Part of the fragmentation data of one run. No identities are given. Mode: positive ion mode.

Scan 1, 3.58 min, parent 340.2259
81.074 (6%)
89.064 (11%)
95.091 (7%)
97.030 (6%)
99.049 (8%)
102.072 (6%)
105.039 (100%)
106.041 (7%)
107.091 (8%)
111.085 (7%)
119.091 (9%)
121.107 (6%)
123.084 (7%)
135.086 (8%)
137.068 (7%)
137.105 (11%)
147.087 (10%)
147.125 (8%)
151.084 (6%)
159.124 (8%)
163.082 (99%)
164.085 (9%)
181.059 (18%)
205.134 (6%)
211.149 (6%)
249.153 (6%)
304.205 (6%)
338.130 (9%)

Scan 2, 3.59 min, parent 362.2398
58.047 (6%)
71.052 (4%)
73.032 (43%)
80.058 (19%)
87.048 (14%)
89.063 (100%)
90.069 (5%)
102.072 (29%)
105.038 (17%)
109.071 (5%)
111.080 (7%)
124.087 (14%)
133.092 (58%)
146.103 (4%)
161.102 (4%)
163.083 (18%)
177.120 (21%)

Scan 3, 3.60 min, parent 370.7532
73.034 (25%)
80.058 (8%)
87.049 (6%)
89.064 (100%)
90.066 (7%)
102.072 (20%)
107.076 (5%)
107.091 (7%)
109.104 (10%)
119.091 (11%)
124.085 (15%)
125.065 (12%)
131.091 (9%)
133.092 (83%)
135.124 (15%)
137.066 (10%)
137.102 (8%)
149.065 (8%)
149.104 (7%)
151.083 (8%)
167.117 (5%)
173.139 (5%)
175.155 (6%)
177.121 (22%)
193.167 (5%)
211.180 (7%)
219.072 (7%)
273.199 (7%)

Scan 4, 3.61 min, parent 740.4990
87.047 (7%)
89.064 (54%)
131.076 (6%)
133.092 (100%)
134.096 (8%)
175.104 (8%)
177.120 (45%)
178.124 (6%)
221.148 (11%)
265.176 (4%)
723.472 (25%)
724.474 (8%)
740.496 (21%)

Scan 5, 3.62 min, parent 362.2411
73.033 (12%)
89.064 (23%)
105.037 (12%)
121.107 (5%)
133.094 (9%)
163.083 (16%)
199.097 (6%)
199.133 (21%)
200.103 (17%)
201.107 (7%)
213.112 (18%)
214.119 (8%)
227.129 (22%)
228.102 (9%)
241.107 (11%)
242.118 (5%)
255.126 (49%)
256.128 (9%)
271.119 (6%)
272.129 (6%)
273.136 (100%)
274.140 (18%)
283.122 (27%)
284.127 (8%)
287.152 (5%)
301.132 (36%)
302.134 (8%)
333.161 (7%)

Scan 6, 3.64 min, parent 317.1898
105.038 (36%)
107.054 (13%)
149.067 (100%)
150.070 (10%)

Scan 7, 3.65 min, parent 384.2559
58.047 (4%)
73.033 (33%)
80.059 (17%)
87.049 (11%)
89.064 (100%)
102.073 (18%)
105.075 (4%)
111.078 (4%)
124.087 (19%)
133.093 (50%)
134.097 (6%)
177.121 (15%)

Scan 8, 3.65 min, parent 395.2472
73.033 (16%)
80.059 (7%)
87.049 (11%)
89.064 (100%)
90.068 (5%)
102.073 (14%)
111.079 (5%)
124.088 (10%)
131.077 (4%)
133.092 (97%)
134.096 (7%)
144.084 (12%)
177.121 (56%)
221.149 (9%)
287.159 (5%)
393.211 (10%)

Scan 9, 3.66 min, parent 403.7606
73.033 (11%)
87.048 (13%)
89.064 (96%)
133.092 (100%)
144.085 (20%)
161.072 (11%)
163.037 (11%)
174.082 (22%)
177.121 (63%)
196.097 (34%)
205.103 (11%)
207.064 (37%)
218.110 (31%)
221.150 (13%)
227.116 (15%)
233.082 (35%)
240.125 (29%)
249.126 (10%)
251.092 (58%)
262.140 (23%)
277.111 (44%)
303.127 (14%)
321.138 (24%)
359.201 (12%)
365.167 (14%)
381.214 (53%)
381.717 (37%)
382.220 (12%)

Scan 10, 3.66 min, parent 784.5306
87.049 (8%)
89.064 (48%)
131.077 (7%)
133.092 (100%)
134.097 (8%)
175.106 (7%)
177.121 (47%)
221.149 (12%)
265.178 (6%)
309.206 (4%)
767.504 (24%)
768.508 (11%)
784.531 (31%)

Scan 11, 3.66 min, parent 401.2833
73.032 (10%)
80.058 (10%)
87.047 (11%)
89.064 (100%)
90.067 (10%)
123.087 (10%)
133.093 (88%)
145.109 (11%)
161.073 (18%)
163.037 (15%)
174.083 (21%)
177.122 (28%)
189.054 (10%)
196.096 (23%)
207.064 (42%)
218.109 (28%)
227.116 (12%)
233.081 (29%)
240.123 (16%)
251.093 (61%)
262.137 (18%)
277.111 (49%)
303.127 (14%)
321.140 (23%)
359.202 (11%)
365.166 (12%)
381.219 (46%)
381.717 (23%)

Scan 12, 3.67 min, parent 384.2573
58.048 (13%)
73.034 (40%)
80.060 (14%)
87.049 (15%)
89.065 (100%)
91.060 (8%)
102.073 (29%)
109.071 (10%)
111.077 (8%)
119.091 (7%)
121.071 (7%)
121.107 (12%)
123.088 (7%)
124.087 (15%)
125.102 (7%)
131.089 (9%)
133.094 (61%)
135.087 (10%)
137.070 (7%)
143.097 (6%)
147.088 (8%)
147.124 (6%)
149.068 (8%)
149.104 (8%)
173.106 (6%)
177.119 (7%)
205.137 (6%)
382.250 (7%)

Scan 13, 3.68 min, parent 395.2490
80.058 (13%)
87.049 (18%)
89.064 (100%)
102.074 (14%)
105.039 (7%)
109.107 (8%)
110.074 (7%)
118.070 (9%)
119.091 (9%)
124.092 (7%)
130.092 (7%)
133.093 (90%)
134.096 (7%)
144.083 (11%)
145.109 (9%)
157.110 (10%)
161.105 (7%)
165.095 (7%)
173.106 (7%)
177.122 (30%)
203.094 (7%)
204.057 (7%)
204.111 (8%)
221.148 (9%)
249.101 (7%)
331.193 (7%)
393.211 (21%)
393.245 (9%)

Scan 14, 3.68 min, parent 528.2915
126.028 (100%)
135.089 (13%)
157.110 (8%)
197.143 (15%)
199.160 (13%)
208.075 (19%)
209.143 (17%)
215.155 (13%)
223.162 (15%)
227.154 (13%)
241.172 (17%)
259.184 (8%)
321.240 (10%)
331.224 (34%)
332.228 (10%)
333.239 (16%)
335.256 (12%)
349.237 (39%)
350.239 (11%)
351.251 (16%)
367.247 (27%)
368.252 (9%)
369.262 (15%)
385.261 (10%)
474.256 (13%)
476.272 (10%)
478.285 (10%)
510.280 (8%)

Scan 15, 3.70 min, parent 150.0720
77.044 (23%)
95.055 (30%)
105.041 (100%)
106.045 (8%)

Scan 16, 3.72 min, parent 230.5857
77.044 (7%)
95.055 (10%)
105.040 (100%)
106.044 (10%)
149.068 (50%)
150.072 (7%)
161.001 (9%)
179.012 (22%)
197.024 (41%)
215.036 (58%)
216.039 (5%)

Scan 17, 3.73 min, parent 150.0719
77.044 (23%)
95.055 (31%)
105.041 (100%)
106.045 (9%)

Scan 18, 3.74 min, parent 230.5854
77.044 (10%)
95.055 (12%)
105.040 (100%)
106.043 (10%)
149.069 (52%)
150.072 (8%)
161.001 (12%)
163.038 (5%)
179.012 (25%)
197.024 (46%)
198.028 (5%)
215.035 (75%)
216.039 (5%)

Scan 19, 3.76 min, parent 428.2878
58.048 (4%)
73.033 (21%)
80.060 (19%)
87.050 (12%)
89.065 (100%)
90.067 (5%)
102.073 (30%)
105.041 (16%)
107.077 (6%)
109.072 (5%)
111.080 (7%)
123.089 (4%)
124.088 (24%)
131.078 (4%)
133.094 (98%)
134.095 (8%)
145.107 (8%)
146.103 (10%)
149.068 (9%)
155.106 (6%)
175.122 (5%)
177.123 (29%)
221.149 (5%)
229.058 (6%)
233.089 (11%)
425.248 (8%)
425.751 (7%)

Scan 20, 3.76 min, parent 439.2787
89.065 (26%)
102.073 (5%)
133.094 (27%)
177.122 (12%)
233.092 (100%)

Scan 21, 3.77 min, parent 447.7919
73.033 (10%)
80.060 (8%)
87.048 (8%)
89.065 (80%)
102.074 (11%)
124.089 (12%)
131.077 (6%)
133.094 (100%)
144.086 (20%)
155.108 (6%)
166.099 (10%)
177.122 (51%)
196.096 (12%)
207.064 (15%)
218.111 (15%)
221.150 (14%)
233.089 (25%)
234.096 (25%)
235.098 (17%)
240.126 (21%)
251.095 (13%)
262.137 (8%)
277.110 (15%)
284.156 (9%)
365.169 (6%)
425.250 (19%)
425.750 (12%)
426.253 (7%)

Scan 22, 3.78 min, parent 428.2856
73.033 (31%)
80.060 (23%)
87.048 (10%)
89.065 (100%)
90.068 (5%)
102.072 (27%)
105.039 (7%)
109.070 (8%)
111.082 (6%)
113.068 (4%)
124.088 (17%)
131.091 (5%)
133.093 (74%)
134.097 (4%)
135.090 (8%)
145.108 (5%)
149.066 (5%)
153.098 (5%)
157.109 (6%)
159.125 (6%)
163.083 (5%)
173.143 (5%)
177.122 (31%)
183.124 (5%)
233.091 (13%)
273.082 (5%)
425.242 (5%)
425.743 (7%)

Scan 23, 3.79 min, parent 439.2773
89.065 (25%)
102.074 (4%)
124.089 (4%)
133.093 (24%)
177.121 (9%)
231.111 (5%)
233.091 (100%)

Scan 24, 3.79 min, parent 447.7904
89.065 (100%)
103.044 (33%)
119.091 (18%)
133.094 (96%)
135.125 (19%)
137.105 (21%)
144.088 (16%)
145.109 (24%)
146.103 (17%)
149.069 (23%)
151.121 (17%)
157.108 (39%)
159.127 (47%)
163.119 (16%)
177.122 (63%)
196.095 (16%)
221.154 (20%)
233.090 (63%)
234.093 (62%)
235.096 (50%)
240.123 (24%)
251.096 (22%)
262.142 (16%)
277.112 (18%)
295.220 (60%)
327.195 (21%)
425.253 (21%)
435.241 (20%)

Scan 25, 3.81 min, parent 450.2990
73.033 (35%)
80.059 (21%)
87.048 (11%)
89.065 (100%)
102.073 (35%)
111.079 (7%)
119.092 (5%)
124.087 (25%)
131.082 (5%)
133.093 (94%)
134.097 (7%)
146.102 (10%)
149.067 (6%)
155.106 (5%)
157.110 (6%)
159.124 (6%)
177.121 (29%)
251.192 (5%)
277.211 (4%)
295.223 (12%)
313.235 (4%)
447.260 (9%)
447.761 (7%)
448.244 (4%)

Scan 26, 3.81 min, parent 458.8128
73.034 (8%)
80.059 (7%)
87.048 (11%)
89.064 (87%)
102.073 (15%)
111.080 (4%)
124.087 (16%)
126.028 (7%)
131.077 (6%)
133.093 (100%)
134.096 (7%)
144.084 (9%)
146.102 (6%)
155.108 (7%)
159.123 (5%)
177.121 (38%)
178.125 (5%)
221.148 (7%)
233.090 (8%)
337.271 (5%)

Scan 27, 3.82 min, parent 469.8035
80.060 (10%)
89.064 (71%)
107.090 (10%)
124.087 (16%)
131.092 (10%)
133.093 (100%)
144.085 (20%)
145.109 (16%)
147.124 (9%)
159.126 (14%)
177.121 (45%)
196.097 (9%)
207.066 (10%)
211.160 (9%)
213.175 (11%)
218.110 (14%)
221.147 (10%)
233.088 (12%)
240.126 (16%)
251.091 (17%)
262.137 (12%)
277.110 (17%)
335.251 (12%)
353.265 (27%)
355.281 (25%)
371.279 (19%)
373.288 (9%)
447.261 (21%)

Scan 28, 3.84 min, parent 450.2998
58.047 (6%)
73.034 (18%)
80.059 (16%)
87.050 (8%)
89.065 (100%)
90.067 (8%)
93.075 (6%)
102.073 (24%)
107.092 (6%)
121.108 (6%)
124.088 (11%)
131.091 (6%)
133.092 (64%)
137.105 (8%)
145.110 (7%)
146.102 (6%)
148.052 (7%)
149.103 (8%)
157.109 (6%)
159.126 (6%)
167.079 (6%)
177.123 (23%)
269.204 (8%)
275.213 (13%)
293.228 (8%)
311.218 (15%)
312.221 (7%)
447.259 (7%)

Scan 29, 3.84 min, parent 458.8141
73.033 (10%)
87.048 (12%)
89.065 (100%)
90.066 (8%)
102.073 (18%)
103.046 (12%)
107.092 (9%)
124.088 (16%)
126.029 (17%)
131.078 (9%)
133.093 (99%)
134.096 (9%)
143.094 (6%)
144.082 (7%)
145.110 (12%)
146.101 (10%)
147.125 (7%)
153.101 (7%)
155.109 (14%)
157.111 (13%)
159.125 (15%)
173.143 (8%)
177.123 (49%)
185.142 (10%)
208.076 (8%)
213.175 (7%)
233.091 (34%)
249.163 (8%)

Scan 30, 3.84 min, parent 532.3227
126.028 (47%)
157.110 (9%)
159.125 (8%)
175.121 (7%)
197.143 (9%)
199.159 (9%)
208.075 (20%)
209.143 (8%)
211.159 (13%)
223.159 (6%)
225.176 (8%)
227.155 (17%)
229.171 (7%)
235.161 (7%)
241.172 (6%)
253.172 (11%)
307.258 (6%)
317.244 (25%)
318.247 (9%)
335.255 (100%)
336.259 (30%)
353.266 (42%)
354.271 (11%)
460.277 (72%)
461.281 (23%)
462.284 (10%)
478.288 (52%)
479.293 (14%)

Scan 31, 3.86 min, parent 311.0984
92.055 (21%)
108.050 (37%)
141.061 (4%)
154.070 (11%)
155.077 (8%)
156.020 (41%)
156.086 (100%)
157.088 (6%)
173.068 (8%)
218.035 (8%)
230.093 (4%)
245.117 (12%)
311.098 (19%)

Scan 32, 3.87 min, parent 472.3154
73.034 (23%)
80.060 (15%)
87.050 (20%)
89.065 (94%)
102.073 (31%)
111.080 (12%)
124.088 (20%)
131.078 (5%)
133.094 (100%)
134.097 (7%)
146.102 (8%)
147.125 (4%)
155.107 (8%)
159.126 (4%)
177.121 (23%)
233.090 (11%)
265.156 (5%)
344.191 (7%)
345.194 (7%)
469.276 (10%)
469.775 (6%)

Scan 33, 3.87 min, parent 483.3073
80.060 (10%)
87.050 (10%)
89.065 (92%)
102.074 (21%)
124.088 (16%)
133.093 (100%)
157.110 (15%)
158.090 (19%)
159.126 (13%)
177.123 (46%)
197.142 (12%)
199.159 (12%)
209.144 (20%)
211.160 (12%)
221.148 (13%)
225.176 (14%)
227.156 (22%)
235.162 (13%)
253.173 (15%)
317.245 (39%)
335.256 (86%)
336.258 (28%)
345.165 (10%)
353.266 (29%)
410.293 (67%)
411.297 (16%)
428.304 (31%)
429.309 (12%)

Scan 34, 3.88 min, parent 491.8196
89.065 (61%)
102.073 (8%)
119.093 (7%)
124.086 (9%)
126.065 (6%)
133.093 (100%)
134.095 (9%)
135.085 (8%)
138.062 (6%)
144.084 (16%)
147.088 (6%)
147.124 (6%)
155.108 (7%)
157.109 (6%)
159.126 (6%)
166.099 (10%)
177.122 (56%)
196.094 (6%)
218.114 (11%)
221.150 (16%)
233.086 (10%)
240.125 (8%)
251.094 (13%)
262.141 (7%)
277.113 (11%)
281.161 (6%)
281.242 (13%)
469.276 (13%)

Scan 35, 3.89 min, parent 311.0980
92.055 (22%)
108.050 (40%)
127.057 (4%)
154.069 (11%)
155.077 (9%)
156.020 (40%)
156.085 (100%)
157.088 (6%)
173.068 (8%)
218.035 (7%)
230.093 (4%)
245.117 (11%)
311.098 (16%)

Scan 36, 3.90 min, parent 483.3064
87.050 (13%)
89.064 (37%)
102.073 (10%)
124.089 (10%)
133.093 (53%)
145.109 (17%)
157.111 (14%)
158.090 (19%)
159.125 (12%)
177.128 (15%)
183.128 (11%)
197.141 (12%)
209.144 (25%)
211.160 (20%)
223.159 (13%)
225.174 (13%)
227.155 (31%)
229.169 (10%)
235.161 (11%)
253.172 (20%)
317.244 (49%)
335.255 (100%)
336.259 (27%)
353.266 (23%)
410.292 (69%)
411.298 (22%)
428.304 (31%)
429.309 (12%)

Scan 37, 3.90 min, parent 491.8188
73.033 (15%)
80.059 (23%)
87.049 (17%)
89.065 (100%)
102.073 (21%)
103.045 (10%)
111.080 (6%)
124.088 (29%)
131.078 (5%)
133.093 (99%)
134.096 (5%)
137.065 (5%)
144.085 (4%)
146.103 (8%)
147.124 (5%)
155.107 (9%)
177.121 (28%)
221.151 (6%)
297.236 (6%)
349.232 (4%)

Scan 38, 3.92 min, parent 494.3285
58.047 (5%)
73.033 (19%)
80.060 (19%)
87.049 (19%)
89.065 (100%)
90.068 (5%)
102.073 (33%)
111.078 (7%)
115.081 (6%)
117.096 (4%)
124.087 (22%)
126.027 (12%)
131.092 (5%)
133.093 (88%)
134.096 (8%)
137.068 (5%)
145.108 (5%)
155.108 (7%)
159.114 (4%)
159.126 (6%)
173.141 (5%)
177.121 (24%)
197.142 (5%)
199.159 (6%)
208.074 (4%)
335.253 (9%)
460.282 (4%)
478.289 (5%)

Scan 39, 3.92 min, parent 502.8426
73.034 (9%)
80.060 (7%)
87.049 (9%)
89.065 (76%)
102.073 (16%)
107.092 (4%)
119.091 (5%)
124.088 (16%)
131.075 (6%)
133.093 (100%)
134.096 (6%)
144.085 (13%)
146.102 (6%)
151.119 (4%)
155.109 (5%)
159.125 (4%)
166.097 (6%)
177.121 (39%)
221.148 (11%)
501.284 (5%)

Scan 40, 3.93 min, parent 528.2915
89.065 (27%)
126.028 (100%)
133.093 (47%)
135.088 (42%)
177.123 (22%)
185.143 (20%)
199.158 (27%)
208.075 (27%)
209.143 (41%)
223.160 (26%)
227.154 (40%)
229.171 (16%)
241.172 (23%)
293.206 (25%)
297.237 (39%)
317.245 (20%)
331.225 (33%)
333.239 (61%)
335.254 (68%)
349.233 (27%)
351.251 (61%)
353.267 (53%)
371.277 (21%)
458.261 (25%)
460.275 (39%)
476.273 (21%)
478.285 (17%)
494.284 (21%)

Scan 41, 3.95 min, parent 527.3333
87.049 (9%)
89.065 (66%)
102.073 (15%)
124.088 (12%)
126.028 (31%)
133.093 (100%)
134.096 (10%)
135.088 (8%)
144.083 (14%)
155.108 (8%)
159.124 (8%)
166.098 (8%)
177.121 (48%)
189.101 (8%)
208.074 (14%)
209.142 (10%)
221.149 (12%)
223.160 (10%)
227.155 (8%)
297.238 (10%)
299.253 (9%)
331.222 (10%)
333.239 (31%)
335.255 (8%)
351.248 (18%)
353.265 (11%)
458.260 (10%)
476.272 (10%)

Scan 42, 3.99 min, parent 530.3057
126.028 (42%)
157.109 (9%)
185.141 (9%)
199.158 (12%)
208.074 (24%)
209.143 (12%)
211.157 (10%)
223.160 (8%)
225.174 (13%)
227.154 (20%)
229.169 (15%)
235.159 (11%)
241.169 (8%)
243.186 (9%)
253.170 (14%)
317.242 (31%)
333.237 (13%)
335.254 (94%)
336.256 (19%)
351.249 (10%)
353.265 (41%)
371.278 (8%)
460.275 (100%)
461.279 (19%)
476.273 (8%)
478.286 (62%)
479.292 (10%)
496.298 (11%)

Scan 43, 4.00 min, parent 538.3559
73.033 (17%)
80.059 (19%)
87.049 (11%)
89.064 (90%)
90.067 (5%)
95.091 (5%)
102.073 (38%)
107.075 (5%)
111.080 (7%)
121.107 (5%)
124.087 (25%)
133.093 (100%)
135.089 (4%)
137.103 (5%)
145.110 (5%)
146.101 (7%)
148.011 (27%)
155.107 (11%)
159.123 (5%)
163.120 (5%)
177.121 (32%)
325.143 (10%)
413.288 (6%)
484.274 (11%)
502.284 (5%)
520.301 (6%)
535.316 (5%)
536.313 (6%)

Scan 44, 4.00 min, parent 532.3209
126.028 (50%)
157.109 (7%)
197.142 (8%)
199.158 (10%)
208.074 (26%)
209.143 (10%)
211.159 (11%)
223.159 (7%)
225.175 (11%)
227.154 (23%)
229.169 (18%)
235.160 (9%)
243.187 (10%)
253.172 (14%)
317.243 (35%)
318.245 (8%)
335.254 (100%)
336.257 (29%)
352.175 (6%)
353.266 (38%)
354.268 (10%)
378.193 (6%)
460.275 (93%)
461.279 (27%)
462.279 (9%)
478.287 (56%)
479.289 (17%)
496.298 (9%)

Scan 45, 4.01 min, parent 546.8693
87.048 (6%)
89.064 (30%)
102.073 (8%)
121.070 (5%)
124.087 (9%)
126.029 (9%)
133.093 (59%)
144.085 (6%)
146.101 (6%)
155.108 (5%)
177.120 (22%)
221.150 (7%)
227.154 (5%)
233.091 (11%)
317.238 (5%)
333.238 (10%)
335.255 (21%)
336.255 (5%)
337.123 (100%)
338.125 (18%)
351.248 (13%)
353.265 (8%)
460.277 (26%)
461.275 (5%)
476.274 (9%)
478.287 (23%)
494.283 (10%)
496.299 (8%)

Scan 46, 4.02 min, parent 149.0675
77.043 (28%)
95.054 (32%)
105.041 (100%)
106.042 (5%)
149.068 (15%)

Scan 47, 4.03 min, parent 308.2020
85.033 (87%)
123.051 (18%)
144.109 (9%)
147.088 (100%)
148.091 (10%)
165.100 (45%)
166.103 (4%)
249.125 (34%)
250.129 (5%)
308.202 (16%)

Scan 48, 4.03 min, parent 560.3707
73.033 (12%)
80.059 (13%)
87.049 (10%)
89.065 (63%)
102.073 (24%)
109.072 (4%)
111.081 (6%)
124.087 (25%)
126.029 (5%)
131.077 (5%)
133.093 (100%)
134.096 (7%)
144.085 (5%)
146.100 (8%)
155.110 (12%)
159.125 (5%)
161.139 (4%)
177.121 (30%)
221.148 (5%)
337.125 (11%)
462.294 (8%)
545.296 (5%)
557.319 (4%)

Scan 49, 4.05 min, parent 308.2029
85.034 (100%)
86.037 (4%)
123.051 (20%)
144.110 (10%)
147.089 (99%)
148.092 (9%)
165.100 (41%)
249.126 (28%)
308.203 (12%)

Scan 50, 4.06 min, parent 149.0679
77.044 (19%)
95.055 (28%)
105.041 (100%)
106.043 (10%)
149.068 (17%)

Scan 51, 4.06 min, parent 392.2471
93.075 (9%)
95.091 (7%)
105.076 (11%)
107.092 (16%)
119.092 (9%)
121.108 (12%)
129.077 (7%)
131.092 (10%)
133.108 (16%)
135.124 (9%)
137.104 (6%)
143.093 (17%)
145.109 (36%)
147.124 (13%)
155.095 (7%)
157.109 (41%)
159.126 (55%)
161.142 (10%)
171.127 (19%)
183.126 (10%)
185.143 (9%)
197.143 (30%)
199.158 (22%)
211.159 (11%)
253.209 (100%)
254.212 (20%)
271.220 (29%)
392.245 (8%)

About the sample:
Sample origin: Homo sapiens
Mass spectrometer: maXis
Preparation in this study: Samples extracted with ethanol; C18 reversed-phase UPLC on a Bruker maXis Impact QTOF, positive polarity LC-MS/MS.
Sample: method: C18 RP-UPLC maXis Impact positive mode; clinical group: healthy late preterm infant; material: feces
